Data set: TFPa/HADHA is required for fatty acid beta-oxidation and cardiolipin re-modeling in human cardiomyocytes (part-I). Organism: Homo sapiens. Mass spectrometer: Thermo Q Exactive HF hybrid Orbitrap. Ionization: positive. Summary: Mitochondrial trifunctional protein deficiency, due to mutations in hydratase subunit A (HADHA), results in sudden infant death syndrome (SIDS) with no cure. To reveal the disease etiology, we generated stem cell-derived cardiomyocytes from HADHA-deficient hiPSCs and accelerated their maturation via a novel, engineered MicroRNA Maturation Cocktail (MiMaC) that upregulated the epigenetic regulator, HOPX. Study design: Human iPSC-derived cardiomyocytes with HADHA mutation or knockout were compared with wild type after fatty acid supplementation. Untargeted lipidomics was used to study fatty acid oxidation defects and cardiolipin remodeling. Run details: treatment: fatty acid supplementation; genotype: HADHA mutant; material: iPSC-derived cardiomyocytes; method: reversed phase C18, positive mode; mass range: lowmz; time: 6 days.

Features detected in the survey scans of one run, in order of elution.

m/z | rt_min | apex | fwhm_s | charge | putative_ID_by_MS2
704.5225 | 4.32 | 3.7e6 | 7 | 1 | C38H74NO8P [M+H]+
907.5303 | 4.33 | 3.2e6 | 4 | 1 | C47H81O13P [M+Na]+
689.5592 | 4.34 | 4.4e6 | 3 | 1 |
186.0580 | 4.35 | 8.9e6 | 24 | - |
902.5750 | 4.35 | 8.4e6 | 4 | 1 | PI 38:5, C47H81O13P [M+NH4]+
625.5188 | 4.35 | 6.9e6 | 4 | 1 | C41H69O4+
885.5484 | 4.35 | 3.1e6 | 4 | 1 | C47H81O13P [M+H]+
730.5380 | 4.35 | 2.1e7 | 3 | 1 | C40H77NO8P+
149.0233 | 4.36 | 1.8e7 | 9 | - | C8H5O3+
141.0003 | 4.39 | 2.4e6 | 2 | - |
301.1409 | 4.42 | 5.6e6 | 14 | 1 |
719.5698 | 4.45 | 3.1e6 | 4 | 1 | C39H79N2O7P [M+H]+
780.5537 | 4.47 | 4.1e7 | 4 | 1 | C44H78NO8P [M+H]+
802.5355 | 4.47 | 5.0e6 | 3 | 1 | C44H78NO8P [M+Na]+
756.5535 | 4.49 | 1.2e7 | 8 | 1 |
324.2168 | 4.52 | 3.3e6 | 23 | - | C18H30NO4+
366.2637 | 4.52 | 2.4e6 | 24 | - | C21H36NO4+
806.5693 | 4.54 | 1.4e7 | 7 | 1 | C46H81NO8P+
804.5513 | 4.55 | 2.0e6 | 4 | 1 |
782.5691 | 4.57 | 2.0e7 | 5 | 1 |
447.3831 | 4.57 | 5.0e6 | 4 | 1 | C29H51O3+
149.0233 | 4.58 | 1.6e7 | 7 | - | C8H5O3+
797.5299 | 4.58 | 2.2e6 | 3 | 1 |
339.2892 | 4.59 | 9.5e6 | 4 | 1 | C21H39O3+
792.5746 | 4.59 | 4.9e6 | 4 | 1 | C42H83NO10P+
775.5473 | 4.59 | 2.7e6 | 4 | 1 |
703.5750 | 4.62 | 5.5e8 | 4 | 1 |
756.5532 | 4.62 | 5.9e7 | 4 | 1 |
730.5377 | 4.62 | 2.8e7 | 4 | 1 | C40H77NO8P+
175.8903 | 4.62 | 5.6e6 | 4 | - |
175.8953 | 4.62 | 3.6e6 | 4 | - |
184.0732 | 4.62 | 2.9e6 | 4 | - |
176.1410 | 4.62 | 2.5e6 | 4 | - |
744.5539 | 4.64 | 2.1e6 | 4 | 1 | C41H78NO8P [M+H]+
725.5565 | 4.66 | 2.0e7 | 6 | 1 |
764.5213 | 4.66 | 2.9e6 | 6 | 1 |
750.5633 | 4.66 | 2.7e6 | 3 | - |
778.5359 | 4.66 | 2.4e6 | 6 | 1 |
806.5690 | 4.71 | 1.9e7 | 3 | 1 | C46H81NO8P+
728.5199 | 4.71 | 7.5e6 | 3 | 1 |
764.5585 | 4.71 | 7.2e6 | 4 | 1 | PC O-36:6, C44H78NO7P [M+H]+
706.5382 | 4.71 | 1.9e8 | 3 | 1 | PC 30:0, C38H76NO8P [M+H]+
854.5746 | 4.71 | 3.9e6 | 5 | 1 | C43H81O13P [M+NH4]+
176.6311 | 4.71 | 2.0e6 | 3 | - |
729.5903 | 4.74 | 5.5e7 | 3 | 1 | C41H82N2O6P+
776.5796 | 4.74 | 1.1e7 | 3 | 1 |
836.5431 | 4.74 | 9.3e6 | 3 | 1 | PS 40:6, C46H78NO10P [M+H]+
577.5186 | 4.74 | 6.7e6 | 4 | 1 | C37H69O4+
859.5297 | 4.74 | 2.4e6 | 3 | 1 |
369.3512 | 4.75 | 2.2e7 | 3 | 1 | C27H45+
149.0233 | 4.76 | 1.9e7 | 6 | 1 | C8H5O3+
205.0859 | 4.76 | 5.4e6 | 89 | 1 | C12H13O3+
280.1623 | 4.76 | 4.9e6 | 89 | - |
301.1407 | 4.76 | 2.4e6 | 8 | - |
832.5845 | 4.76 | 1.8e7 | 3 | 1 | C48H82NO8P [M+H]+
790.5739 | 4.76 | 9.4e6 | 4 | 1 | C46H81NO7P+
324.2167 | 4.76 | 2.7e6 | 8 | - | C18H30NO4+
366.2636 | 4.76 | 2.2e6 | 10 | 1 |
766.5736 | 4.77 | 1.2e7 | 3 | - | C44H81NO7P+
754.5353 | 4.77 | 4.3e6 | 3 | 1 |
909.5461 | 4.77 | 3.9e6 | 3 | 1 |
732.5537 | 4.79 | 3.4e8 | 5 | 1 |
904.5902 | 4.79 | 6.3e7 | 3 | 1 |
627.5342 | 4.79 | 5.3e7 | 4 | 1 | C41H71O4+
887.5639 | 4.79 | 2.3e7 | 4 | 1 |
767.5769 | 4.79 | 5.8e6 | 3 | 1 |
880.5914 | 4.79 | 3.5e6 | 4 | 1 |
183.1349 | 4.79 | 3.5e6 | 5 | - |
858.5996 | 4.79 | 2.5e6 | 3 | - |
183.1402 | 4.79 | 2.2e6 | 4 | - |
429.3723 | 4.80 | 7.2e6 | 3 | 1 | C29H49O2+
603.5340 | 4.80 | 4.1e6 | 4 | 1 | C39H72O5 [M+H-H2O]+
762.5282 | 4.82 | 3.8e6 | 8 | - | PS 34:1, C40H76NO10P [M+H]+
792.5868 | 4.82 | 3.8e6 | 8 | 1 | C46H83NO7P+
705.5902 | 4.83 | 1.7e7 | 4 | 1 | C39H82N2O6P+
782.5693 | 4.84 | 8.1e8 | 4 | 1 |
195.6387 | 4.84 | 8.5e6 | 4 | 2 |
195.6445 | 4.84 | 5.2e6 | 4 | 2 |
195.8894 | 4.84 | 4.1e6 | 4 | - |
195.8952 | 4.84 | 2.5e6 | 4 | - |
722.5116 | 4.85 | 1.3e7 | 4 | 1 |
804.5510 | 4.85 | 7.6e6 | 4 | 1 |
830.5659 | 4.88 | 3.1e6 | 3 | 1 |
808.5846 | 4.89 | 2.8e8 | 4 | 1 |
577.5185 | 4.89 | 7.7e6 | 4 | 1 | C37H69O4+
766.5582 | 4.89 | 7.6e6 | 3 | 1 | C40H81NO10P+
812.5430 | 4.89 | 7.2e6 | 4 | 1 |
202.1424 | 4.89 | 2.9e6 | 4 | - |
838.5585 | 4.91 | 9.9e6 | 4 | 1 |
748.5275 | 4.92 | 1.4e7 | 5 | 1 | C43H74NO7P [M+H]+
790.5377 | 4.92 | 2.7e6 | 4 | - |
184.0733 | 4.92 | 2.2e6 | 9 | - |
758.5694 | 4.93 | 9.9e8 | 4 | 1 | C42H81NO8P+
834.6003 | 4.93 | 1.2e7 | 4 | 1 | C48H84NO8P [M+H]+
189.6388 | 4.93 | 1.1e7 | 4 | 2 |
717.5903 | 4.93 | 9.8e6 | 4 | 1 |
189.6443 | 4.93 | 7.0e6 | 4 | 2 |
189.8894 | 4.93 | 4.8e6 | 4 | - |
189.8949 | 4.93 | 3.0e6 | 4 | - |
780.5508 | 4.95 | 1.1e7 | 4 | 1 | C42H80NO8P [M+Na]+
788.5432 | 4.96 | 4.4e6 | 9 | 1 | PS 36:2, C42H78NO10P [M+H]+
784.5850 | 5.00 | 4.4e8 | 4 | 1 |
740.5224 | 5.00 | 2.2e7 | 3 | 1 | PE 36:4, C41H74NO8P [M+H]+
806.5664 | 5.00 | 1.2e7 | 4 | 1 |
196.1427 | 5.00 | 4.7e6 | 4 | 2 |
196.1484 | 5.00 | 3.0e6 | 4 | - |
196.3933 | 5.00 | 2.2e6 | 4 | - |
720.5538 | 5.01 | 6.6e6 | 4 | 1 | C39H79NO8P+
629.5499 | 5.04 | 2.5e6 | 4 | 1 |
509.5038 | 5.05 | 7.6e6 | 3 | 1 | C32H65N2O2+
906.6064 | 5.05 | 2.4e6 | 5 | - |
766.5382 | 5.06 | 5.1e7 | 4 | 1 | C43H77NO8P+
692.5589 | 5.06 | 3.1e6 | 4 | 1 |
766.5738 | 5.08 | 9.3e7 | 5 | 1 | PC O-36:5, C44H80NO7P [M+H]+
746.5693 | 5.11 | 1.6e7 | 5 | 1 |
716.5221 | 5.11 | 6.5e6 | 5 | 1 | C39H75NO8P+
748.5274 | 5.11 | 1.1e7 | 4 | 1 |
279.1589 | 5.12 | 3.1e7 | 23 | - |
149.0233 | 5.12 | 2.4e7 | 11 | - | C8H5O3+
430.3798 | 5.12 | 2.4e7 | 4 | 1 |
814.5592 | 5.12 | 1.8e7 | 4 | 1 |
429.3724 | 5.12 | 1.0e7 | 4 | - |
391.2840 | 5.12 | 7.7e6 | 9 | 1 |
716.5588 | 5.12 | 5.5e6 | 4 | 1 |
838.5586 | 5.12 | 3.3e6 | 3 | 1 |
445.3673 | 5.12 | 2.4e6 | 3 | 1 |
366.2637 | 5.12 | 2.2e6 | 12 | 1 |
792.5897 | 5.12 | 8.9e7 | 4 | 1 | PC O-38:6, C46H82NO7P [M+H]+
796.5833 | 5.12 | 3.8e6 | 4 | 1 |
742.5383 | 5.15 | 1.7e7 | 3 | 1 | C41H77NO8P+
774.5432 | 5.15 | 6.9e6 | 4 | 1 | C45H77NO7P+
810.6003 | 5.16 | 7.5e7 | 5 | 1 | C46H84NO8P [M+H]+
818.6055 | 5.16 | 6.2e6 | 5 | 1 |
832.5823 | 5.16 | 2.5e6 | 3 | 1 |
768.5898 | 5.18 | 9.5e7 | 5 | 1 | C44H82NO7P [M+H]+
186.0580 | 5.18 | 6.1e6 | 17 | 1 |
790.5721 | 5.18 | 3.1e6 | 3 | 1 |
131.1623 | 5.18 | 1.9e6 | 11 | - |
742.5741 | 5.20 | 2.3e7 | 5 | 1 | PC O-34:3, C42H80NO7P [M+H]+
130.1590 | 5.20 | 2.0e7 | 156 | - | C8H20N+
911.5618 | 5.21 | 2.0e6 | 2 | 1 |
860.6158 | 5.21 | 6.5e6 | 3 | 1 |
794.6053 | 5.22 | 1.2e8 | 4 | 1 | C46H84NO7P [M+H]+
629.5499 | 5.22 | 2.5e7 | 3 | 1 |
906.6060 | 5.22 | 1.8e7 | 3 | 1 | PI 38:3, C47H85O13P [M+NH4]+
718.5744 | 5.22 | 9.2e6 | 4 | 1 | C40H80NO7P [M+H]+
889.5794 | 5.22 | 9.0e6 | 3 | 1 |
772.5843 | 5.22 | 7.8e6 | 3 | 1 | C43H82NO8P [M+H]+
753.5877 | 5.22 | 5.0e6 | 3 | 1 |
731.6828 | 5.22 | 2.2e6 | 4 | - |
141.0003 | 5.23 | 3.2e6 | 36 | - |
163.1328 | 5.24 | 3.6e6 | 81 | - |
731.6062 | 5.25 | 3.5e8 | 5 | 1 | C41H84N2O6P+
182.8981 | 5.25 | 3.6e6 | 5 | - |
182.9033 | 5.25 | 2.4e6 | 5 | - |
820.6207 | 5.26 | 4.2e6 | 4 | 1 | C48H86NO7P [M+H]+
784.5847 | 5.28 | 1.7e8 | 4 | 1 |
724.5280 | 5.28 | 1.6e8 | 4 | 1 |
744.5896 | 5.28 | 1.8e7 | 4 | 1 |
149.0233 | 5.28 | 1.5e7 | 5 | - | C8H5O3+
834.5996 | 5.28 | 3.3e6 | 4 | 1 | C48H84NO8P [M+H]+
780.5883 | 5.29 | 2.2e6 | 4 | 1 |
734.5697 | 5.30 | 1.1e9 | 4 | 1 |
750.5426 | 5.30 | 2.2e8 | 4 | 1 | C43H77NO7P+
183.6389 | 5.30 | 1.1e7 | 3 | - |
840.5748 | 5.30 | 9.4e6 | 4 | 1 |
183.6442 | 5.30 | 7.6e6 | 3 | 2 |
768.5523 | 5.30 | 5.5e6 | 4 | 1 |
837.6182 | 5.30 | 5.4e6 | 4 | 1 |
183.8896 | 5.30 | 5.0e6 | 3 | - |
756.5511 | 5.30 | 4.6e6 | 4 | 1 |
814.5585 | 5.30 | 3.9e6 | 4 | 1 |
183.8948 | 5.30 | 3.3e6 | 3 | - |
605.5500 | 5.30 | 2.6e6 | 4 | 1 |
187.6322 | 5.30 | 2.2e6 | 4 | - |
772.5229 | 5.30 | 2.0e6 | 4 | - |
770.6040 | 5.33 | 6.0e6 | 4 | 1 |
836.6158 | 5.34 | 1.0e7 | 4 | - |
776.5575 | 5.34 | 8.4e6 | 4 | 1 | C45H78NO7P [M+H]+
757.6213 | 5.34 | 3.4e6 | 3 | 1 | C43H86N2O6P+
782.5658 | 5.37 | 5.2e6 | 7 | 1 | C42H82NNaO8P+
754.8662 | 5.37 | 2.2e6 | 3 | - |
766.3680 | 5.37 | 2.2e6 | 2 | - |
700.5280 | 5.38 | 4.7e6 | 5 | 1 | C39H75NO7P+
760.5852 | 5.38 | 2.7e9 | 5 | 1 | PC 34:1, C42H82NO8P [M+H]+
190.1427 | 5.38 | 2.8e7 | 5 | 2 |
190.1482 | 5.38 | 1.9e7 | 5 | 2 |
190.3933 | 5.38 | 1.3e7 | 5 | - |
190.3988 | 5.38 | 8.7e6 | 5 | - |
184.0733 | 5.38 | 4.9e6 | 6 | - | C5H15NO4P+
754.8298 | 5.38 | 3.3e6 | 2 | - |
790.5584 | 5.42 | 5.8e7 | 5 | 1 |
798.5999 | 5.43 | 2.0e6 | 5 | 1 |
768.5778 | 5.43 | 1.2e7 | 3 | 1 | C40H83NO10P+
579.5342 | 5.44 | 1.7e7 | 4 | 1 | C37H71O4+
810.6001 | 5.45 | 2.0e8 | 4 | 1 | C46H84NO8P [M+H]+
742.5379 | 5.45 | 7.2e6 | 3 | 1 | C41H77NO8P+
770.6052 | 5.45 | 6.7e6 | 7 | 1 |
726.5431 | 5.45 | 5.7e6 | 5 | 1 | C41H76NO7P [M+H]+
786.6007 | 5.46 | 8.7e8 | 5 | 1 | C44H85NO8P+
196.6466 | 5.46 | 9.2e6 | 5 | 2 |
196.6524 | 5.46 | 5.9e6 | 5 | - |
196.8972 | 5.46 | 4.5e6 | 5 | - |
787.5166 | 5.46 | 2.1e6 | 3 | - |
836.6158 | 5.48 | 3.2e7 | 4 | 1 |
733.6218 | 5.48 | 6.4e6 | 4 | 1 | C41H85N2O6P [M+H]+
738.5432 | 5.48 | 3.6e6 | 4 | - |
196.9030 | 5.48 | 2.9e6 | 5 | - |
605.5497 | 5.48 | 2.2e6 | 6 | - |
768.5531 | 5.51 | 2.9e7 | 3 | 1 |
538.5191 | 5.51 | 1.1e7 | 3 | 1 | Cer 34:1;O2, C34H67NO3 [M+H]+
748.5850 | 5.51 | 7.4e6 | 4 | 1 | C41H82NO8P [M+H]+
794.5676 | 5.51 | 4.7e6 | 4 | 1 |
520.5086 | 5.51 | 4.2e6 | 3 | 1 |
692.5221 | 5.51 | 2.2e6 | 4 | 1 |
473.3986 | 5.51 | 3.6e6 | 4 | 1 |
560.5030 | 5.51 | 2.3e6 | 4 | 1 |
490.4251 | 5.52 | 1.8e7 | 4 | 1 | alpha-TOCHOPHERYL ACETATE, C31H52O3 [M+NH4]+
768.5899 | 5.53 | 1.3e7 | 5 | 1 | PC O-36:4, C44H82NO7P [M+H]+
149.0233 | 5.55 | 1.7e7 | 7 | - | C8H5O3+
808.5824 | 5.55 | 8.6e6 | 8 | 1 |
726.5431 | 5.55 | 5.8e6 | 8 | 1 | C41H76NO7P [M+H]+
718.5383 | 5.56 | 3.4e7 | 4 | 1 | PE 34:1, C39H76NO8P [M+H]+
816.5750 | 5.56 | 2.6e6 | 14 | - |
794.6051 | 5.58 | 1.4e7 | 8 | 1 | PC O-38:5, C46H84NO7P [M+H]+
738.5434 | 5.58 | 3.7e6 | 4 | 1 |
820.6208 | 5.58 | 3.5e6 | 6 | 1 |
745.6221 | 5.58 | 2.0e6 | 4 | 1 |
718.5743 | 5.60 | 5.3e7 | 4 | 1 | C40H80NO7P [M+H]+
149.0233 | 5.61 | 2.1e7 | 5 | - | C8H5O3+
768.5538 | 5.62 | 1.4e8 | 4 | 1 |
748.5846 | 5.62 | 5.0e6 | 4 | 1 | C41H82NO8P [M+H]+
744.5544 | 5.64 | 4.3e7 | 4 | 1 | C41H79NO8P+
794.5685 | 5.64 | 9.6e6 | 4 | 1 | C45H81NO8P+
862.6321 | 5.65 | 2.3e6 | 4 | 1 |
744.5897 | 5.66 | 1.0e8 | 4 | 1 |
796.6200 | 5.66 | 1.4e7 | 7 | 1 |
766.5718 | 5.66 | 2.6e6 | 4 | 1 |
822.6363 | 5.66 | 2.6e6 | 5 | - |
742.5723 | 5.68 | 2.3e6 | 4 | 1 |
720.5903 | 5.69 | 8.0e7 | 5 | 1 | PC O-32:0, C40H82NO7P [M+H]+
794.6057 | 5.70 | 2.4e7 | 4 | 1 | PC O-38:5, C46H84NO7P [M+H]+
774.6002 | 5.70 | 1.5e7 | 6 | 1 |
834.5980 | 5.71 | 2.5e6 | 6 | 1 |
537.5352 | 5.72 | 4.1e7 | 4 | 1 |
812.6163 | 5.73 | 1.2e8 | 5 | 1 | C46H87NO8P+
752.5583 | 5.73 | 4.5e7 | 5 | 1 |
770.6053 | 5.73 | 3.3e7 | 5 | 1 |
624.6399 | 5.73 | 8.3e6 | 4 | 1 |
776.5581 | 5.73 | 4.3e6 | 4 | 1 |
820.6210 | 5.73 | 3.4e6 | 5 | 1 |
638.6556 | 5.73 | 3.3e6 | 4 | 1 |
532.4393 | 5.73 | 2.5e6 | 6 | 1 |
746.6059 | 5.74 | 1.6e8 | 4 | 1 |
726.5432 | 5.74 | 2.3e7 | 4 | 1 |
842.5903 | 5.74 | 1.3e7 | 4 | 1 | PS 40:3, C46H84NO10P [M+H]+
853.3777 | 5.76 | 4.3e6 | 4 | 1 |
768.5879 | 5.76 | 3.4e6 | 5 | 1 |
778.5740 | 5.77 | 6.0e6 | 6 | 1 | C45H80NO7P [M+H]+
838.6320 | 5.80 | 2.3e7 | 4 | 1 |
774.5391 | 5.80 | 2.0e6 | 8 | 1 |
676.5278 | 5.80 | 4.5e6 | 4 | 1 |
131.1628 | 5.80 | 2.0e6 | 2 | - |
149.0233 | 5.81 | 2.3e7 | 10 | - | C8H5O3+
796.6213 | 5.81 | 2.1e7 | 4 | 1 |
772.6208 | 5.81 | 1.7e7 | 5 | 1 | PC O-36:2, C44H86NO7P [M+H]+
663.4536 | 5.82 | 2.1e7 | 5 | 1 |
552.5350 | 5.82 | 1.9e7 | 4 | 1 | Cer 35:1;O2, C35H69NO3 [M+H]+
680.4804 | 5.82 | 9.4e6 | 5 | 1 |
534.5243 | 5.82 | 6.4e6 | 4 | 1 | Cer 35:1;O2, C35H69NO3 [M+H-H2O]+
764.5739 | 5.82 | 6.3e6 | 5 | 1 |
574.5169 | 5.82 | 4.9e6 | 4 | 1 |
708.5129 | 5.82 | 2.4e6 | 4 | 1 |
822.6372 | 5.82 | 2.0e6 | 5 | - |
750.5584 | 5.83 | 1.6e7 | 5 | 1 |
301.1409 | 5.83 | 2.0e6 | 8 | 1 |
665.4604 | 5.84 | 2.4e6 | 5 | 1 |
724.5254 | 5.86 | 3.3e6 | 3 | 1 |
149.0233 | 5.87 | 2.0e7 | 8 | - | C8H5O3+
702.5433 | 5.88 | 6.3e7 | 3 | 1 | C39H76NO7P [M+H]+
550.6284 | 5.88 | 2.1e6 | 4 | 1 |
812.6163 | 5.89 | 1.1e8 | 4 | 1 | C46H87NO8P+
759.6373 | 5.89 | 7.6e7 | 5 | 1 | C43H87N2O6P [M+H]+
838.6317 | 5.89 | 2.1e7 | 5 | 1 |
770.5691 | 5.89 | 1.5e7 | 5 | 1 | C43H81NO8P+
785.6527 | 5.92 | 1.6e7 | 5 | 1 | SM 40:2;O2, C45H89N2O6P [M+H]+
752.5590 | 5.92 | 1.2e8 | 5 | 1 |
778.5743 | 5.92 | 1.8e7 | 3 | 1 |
774.5400 | 5.92 | 2.8e6 | 6 | 1 |
728.5590 | 5.93 | 2.7e7 | 4 | 1 | C41H78NO7P [M+H]+
762.6006 | 5.95 | 2.2e8 | 3 | 1 | PC 34:0, C42H84NO8P [M+H]+
784.5831 | 5.95 | 6.2e6 | 3 | 1 | C42H84NNaO8P+
730.5655 | 5.95 | 3.4e6 | 4 | 1 |
551.5509 | 5.95 | 3.4e6 | 3 | 1 |
190.6466 | 5.95 | 2.3e6 | 3 | - |
811.6679 | 5.99 | 1.8e7 | 5 | 1 | C47H92N2O6P+
796.6207 | 5.99 | 1.0e7 | 5 | - |
788.6166 | 6.01 | 5.2e8 | 5 | 1 | C44H87NO8P+
810.5977 | 6.01 | 1.9e7 | 5 | 1 | C44H86NNaO8P+
797.6240 | 6.01 | 5.9e6 | 4 | - |
197.1504 | 6.01 | 5.3e6 | 5 | 2 |
197.1563 | 6.01 | 3.5e6 | 4 | 2 |
197.4011 | 6.01 | 2.6e6 | 5 | - |
818.5930 | 6.01 | 2.4e6 | 7 | 1 |
811.0995 | 6.01 | 2.3e6 | 3 | 1 |
551.5509 | 6.07 | 3.9e6 | 5 | 1 |
141.0004 | 6.07 | 2.9e6 | 9 | - |
814.6319 | 6.07 | 3.2e7 | 7 | 1 | PC 38:2, C46H88NO8P [M+H]+
796.5843 | 6.07 | 5.5e6 | 5 | 1 | C45H83NO8P+
822.6371 | 6.07 | 3.3e6 | 6 | 1 | C48H89NO7P+
770.5696 | 6.08 | 5.2e7 | 4 | 1 | PE 38:3, C43H80NO8P [M+H]+
149.0233 | 6.10 | 2.5e7 | 12 | - | C8H5O3+
798.6368 | 6.10 | 1.2e7 | 4 | - | PC O-38:3, C46H88NO7P [M+H]+
792.5514 | 6.10 | 4.1e6 | 5 | 1 | C43H80NNaO8P+
799.6404 | 6.12 | 6.2e6 | 4 | - |
634.5405 | 6.12 | 3.8e6 | 4 | 1 |
131.1623 | 6.12 | 2.1e6 | 3 | - |
720.5540 | 6.13 | 1.0e7 | 4 | 1 | PE 34:0, C39H78NO8P [M+H]+
163.1328 | 6.15 | 3.1e6 | 73 | - |
588.5325 | 6.16 | 6.6e6 | 3 | 1 |
824.6523 | 6.16 | 4.3e6 | 6 | 1 | C48H91NO7P+
566.5507 | 6.17 | 1.8e7 | 4 | 1 | Cer 36:1;O2, C36H71NO3 [M+H]+
548.5401 | 6.17 | 5.7e6 | 4 | 1 | C36H70NO2+
796.6214 | 6.18 | 5.4e6 | 5 | 1 |
660.5562 | 6.18 | 3.2e6 | 5 | 1 | DG 38:5, C41H70O5 [M+NH4]+
149.0233 | 6.18 | 2.6e7 | 4 | - | C8H5O3+
131.1624 | 6.18 | 2.1e6 | 6 | - |
746.5700 | 6.21 | 6.3e7 | 3 | 1 |
754.5743 | 6.21 | 4.2e7 | 3 | 1 |
149.0233 | 6.21 | 2.8e7 | 2 | 1 | C8H5O3+
840.6475 | 6.21 | 6.5e6 | 4 | 1 |
799.6698 | 6.21 | 5.8e6 | 4 | 1 | SM 41:2;O2, C46H91N2O6P [M+H]+
772.5849 | 6.21 | 4.2e6 | 4 | 1 | C43H83NO8P+
768.5512 | 6.21 | 4.0e6 | 6 | 1 |
776.5564 | 6.21 | 2.8e6 | 6 | 1 |
831.6949 | 6.23 | 4.5e6 | 4 | 1 |
149.0233 | 6.25 | 2.1e7 | 2 | - | C8H5O3+
746.6049 | 6.25 | 4.0e6 | 5 | 1 |
610.5404 | 6.25 | 4.7e6 | 4 | 1 |
615.4958 | 6.27 | 2.9e6 | 3 | 1 |
798.6371 | 6.28 | 2.3e6 | 5 | 1 | PC O-38:3, C46H88NO7P [M+H]+
149.0234 | 6.28 | 2.2e7 | 3 | - | C8H5O3+
141.0004 | 6.29 | 3.2e6 | 10 | - |
772.6212 | 6.31 | 5.8e6 | 6 | 1 | PC O-36:2, C44H86NO7P [M+H]+
636.5563 | 6.31 | 2.2e6 | 4 | 1 | DG 36:3, C39H70O5 [M+NH4]+
149.0233 | 6.34 | 2.2e7 | 7 | - | C8H5O3+
748.6214 | 6.35 | 1.4e7 | 4 | 1 | C42H87NO7P+
131.1624 | 6.36 | 2.4e6 | 8 | - |
840.6476 | 6.36 | 1.0e7 | 3 | 1 |
780.5901 | 6.36 | 7.5e6 | 4 | 1 |
754.5743 | 6.37 | 1.0e7 | 5 | 1 | C43H80NO7P [M+H]+
776.5564 | 6.38 | 2.3e6 | 5 | 1 |
565.5666 | 6.40 | 8.6e7 | 4 | 1 | C36H73N2O2+
652.6715 | 6.40 | 2.2e7 | 5 | 1 |
774.6364 | 6.40 | 2.9e6 | 7 | 1 | C44H89NO7P+
131.1627 | 6.40 | 2.2e6 | 3 | - |
666.6871 | 6.42 | 9.6e6 | 4 | 1 |
587.5485 | 6.42 | 9.3e6 | 4 | 1 |
610.6256 | 6.42 | 4.5e6 | 4 | 1 |
301.1410 | 6.45 | 6.7e6 | 7 | 1 |
704.5591 | 6.46 | 3.1e6 | 4 | - | PE O-34:1, C39H78NO7P [M+H]+
131.1624 | 6.47 | 2.4e6 | 9 | 1 |
324.2169 | 6.48 | 2.5e6 | 27 | - | C18H30NO4+
752.5566 | 6.50 | 1.9e6 | 5 | 1 |
835.6661 | 6.52 | 1.4e7 | 6 | 1 | C47H93N2NaO6P+
730.5747 | 6.52 | 1.3e7 | 6 | 1 | C41H81NO7P+
141.0004 | 6.56 | 3.1e6 | 26 | 1 |
813.6846 | 6.56 | 1.6e8 | 5 | 1 | C47H94N2O6P+
798.6007 | 6.56 | 7.6e6 | 4 | 1 | PE 40:3, C45H84NO8P [M+H]+
787.6688 | 6.57 | 6.8e7 | 4 | 1 |
809.6509 | 6.59 | 7.2e6 | 4 | 1 |
790.6314 | 6.59 | 2.6e6 | 4 | 1 | PC 36:0, C44H88NO8P [M+H]+
816.6475 | 6.61 | 5.6e6 | 5 | 1 | PC 38:1, C46H90NO8P [M+H]+
149.0233 | 6.62 | 2.5e7 | 11 | 1 | C8H5O3+
548.5037 | 6.64 | 4.7e7 | 4 | 1 | C35H66NO3+
149.0233 | 6.64 | 2.8e7 | 9 | - | C8H5O3+
475.4144 | 6.64 | 3.3e6 | 3 | 1 |
576.5356 | 6.64 | 3.1e6 | 4 | 1 |
579.5821 | 6.64 | 3.0e6 | 4 | 1 |
553.4590 | 6.64 | 2.2e6 | 4 | 1 |
591.4960 | 6.71 | 4.2e6 | 4 | 1 |
579.5823 | 6.74 | 5.2e6 | 4 | 1 |
617.5115 | 6.77 | 1.1e7 | 5 | 1 | C37H70NaO5+
612.5562 | 6.77 | 1.0e7 | 5 | 1 | DG 34:1, C37H70O5 [M+NH4]+
131.1624 | 6.79 | 2.4e6 | 14 | - |
667.5272 | 6.79 | 1.0e7 | 4 | 1 |
662.5720 | 6.79 | 9.9e6 | 4 | 1 | DG 38:4, C41H72O5 [M+NH4]+
149.0233 | 6.85 | 2.4e7 | 6 | 1 | C8H5O3+
782.6059 | 6.85 | 7.2e6 | 5 | 1 | C45H84NO7P [M+H]+
638.5719 | 6.85 | 5.4e6 | 4 | 1 | DG 36:2, C39H72O5 [M+NH4]+
643.5273 | 6.85 | 4.7e6 | 5 | 1 |
594.5820 | 6.85 | 2.5e6 | 4 | 1 |
149.0234 | 6.88 | 2.7e7 | 5 | 1 | C8H5O3+
804.5879 | 6.88 | 2.6e6 | 5 | - |
149.0234 | 7.00 | 2.7e7 | 5 | 1 | C8H5O3+
163.1328 | 7.02 | 3.0e6 | 6 | - |
141.0004 | 7.02 | 2.8e6 | 20 | - |
593.5980 | 7.08 | 6.2e7 | 5 | 1 |
680.7030 | 7.08 | 1.6e7 | 5 | 1 |
615.5798 | 7.08 | 1.3e7 | 5 | 1 |
